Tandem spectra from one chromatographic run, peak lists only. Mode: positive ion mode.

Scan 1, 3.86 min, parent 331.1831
93.075 4
105.075 5
121.068 4
121.106 5
131.091 4
137.099 6
145.106 7
147.122 4
155.091 7
159.119 5
171.121 9
191.113 4
195.122 5
199.153 4
209.139 4
211.152 7
223.150 4
231.142 5
239.181 6
241.198 16
251.183 12
259.155 100
259.208 7
260.158 12
269.193 26
287.205 20
297.188 4
315.200 5

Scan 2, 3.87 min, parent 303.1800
81.077 7
96.086 8
105.077 7
107.056 5
110.100 5
119.092 5
120.087 13
121.105 8
124.082 38
125.082 6
131.073 5
137.062 6
138.098 16
143.091 5
145.106 5
147.122 5
158.066 5
162.061 9
163.116 8
175.112 7
180.105 100
181.107 13
185.138 5
199.079 5
243.096 5
257.134 6
264.071 5
285.139 5

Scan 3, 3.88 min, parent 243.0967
103.058 6
118.070 7
130.071 12
145.081 20
157.069 5
170.076 28
172.091 100
173.094 6
190.101 4
197.086 3
198.070 80
199.073 7
200.085 13
216.081 66
217.084 4

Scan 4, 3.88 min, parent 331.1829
105.075 3
109.106 4
120.086 3
133.107 5
135.122 4
137.101 6
143.089 5
145.107 9
147.119 4
159.122 6
169.105 3
185.134 3
195.118 4
202.112 4
211.149 5
231.142 3
241.196 6
251.182 9
257.195 6
259.116 4
259.156 100
259.211 4
260.156 9
269.192 16
271.104 4
273.168 5
287.200 9
316.062 4

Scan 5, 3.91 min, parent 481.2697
85.034 30
86.103 10
110.075 9
120.087 22
126.027 48
137.064 10
144.106 14
148.080 11
149.138 20
156.082 13
162.116 6
167.147 12
173.131 10
180.105 32
181.110 7
181.135 8
213.151 12
225.165 12
231.163 39
269.178 26
297.175 8
302.145 20
303.173 10
315.183 11
320.155 8
355.262 14
356.246 100
357.248 25

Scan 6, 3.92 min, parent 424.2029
86.102 7
110.075 6
120.086 8
124.080 12
163.078 3
167.074 23
168.080 4
170.065 3
180.106 100
181.111 11
303.171 11

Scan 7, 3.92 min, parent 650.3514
86.102 10
100.081 16
116.074 14
120.085 30
180.106 9
197.133 11
213.162 15
229.121 16
229.157 15
241.160 14
247.132 100
248.134 22
250.132 24
263.144 49
264.143 7
274.139 10
275.133 10
314.172 9
342.204 19
360.217 59
361.216 11
363.210 9
370.200 10
388.209 31
389.213 11
391.206 8
535.283 13
648.291 9

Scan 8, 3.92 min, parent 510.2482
70.072 12
86.101 24
110.076 17
116.076 12
120.086 27
136.081 17
137.065 14
147.120 12
156.083 19
157.994 22
173.133 13
177.059 12
180.105 22
184.079 15
187.147 12
188.038 24
188.073 13
206.120 15
215.127 26
229.159 19
260.059 40
273.171 31
286.075 16
331.210 28
357.228 100
358.229 15
376.140 21
434.187 25

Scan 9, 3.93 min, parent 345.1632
70.072 6
86.101 8
91.060 6
95.091 6
105.050 5
110.073 6
116.075 14
119.090 5
123.109 5
137.065 8
143.087 6
144.085 5
147.048 6
159.096 26
169.082 5
187.093 8
201.108 8
229.103 6
251.084 6
263.087 5
273.135 100
274.140 14
283.097 9
287.151 10
291.076 6
299.103 9
309.089 6
327.107 7

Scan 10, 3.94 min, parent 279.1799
79.061 4
86.101 4
91.060 6
93.075 11
95.091 8
103.060 14
107.090 6
109.069 3
109.107 8
120.086 100
121.090 5
121.105 8
123.084 3
129.074 3
131.090 6
133.107 3
135.119 4
145.105 3
163.154 5
187.155 3
195.178 5

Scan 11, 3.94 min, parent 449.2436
86.103 14
110.077 11
119.090 8
120.086 24
130.069 14
132.086 9
143.123 9
144.086 13
159.097 58
160.102 11
161.066 8
170.065 12
171.119 10
180.108 13
185.134 9
187.092 14
197.137 8
200.147 13
272.178 20
273.182 9
285.187 9
290.107 9
308.115 22
331.195 23
377.217 100
378.215 18
447.239 9
449.239 84

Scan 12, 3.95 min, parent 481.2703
86.102 36
101.076 17
110.077 49
116.076 43
117.077 13
120.086 70
121.088 13
130.071 16
130.092 12
136.079 20
137.066 34
148.079 25
156.081 59
180.105 16
187.149 60
188.152 29
213.165 13
215.143 16
264.146 14
269.191 13
299.144 15
312.194 17
356.247 25
436.280 14
438.298 44
462.272 19
479.225 26
479.287 100

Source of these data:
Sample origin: Mus musculus
Instrument: impact
Study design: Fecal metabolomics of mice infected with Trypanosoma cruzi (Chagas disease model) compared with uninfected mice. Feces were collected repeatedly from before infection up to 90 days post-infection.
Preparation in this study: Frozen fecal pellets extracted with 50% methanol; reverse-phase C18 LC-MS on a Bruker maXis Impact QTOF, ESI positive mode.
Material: feces
Infection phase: post
Extract: 50% methanol
Health: healthy
Treatment: uninfected control
Latitude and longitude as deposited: 32.84 N, 117.26 W
Method: LC-MS C18 positive ESI, maXis Impact
Time: day 3 post-infection
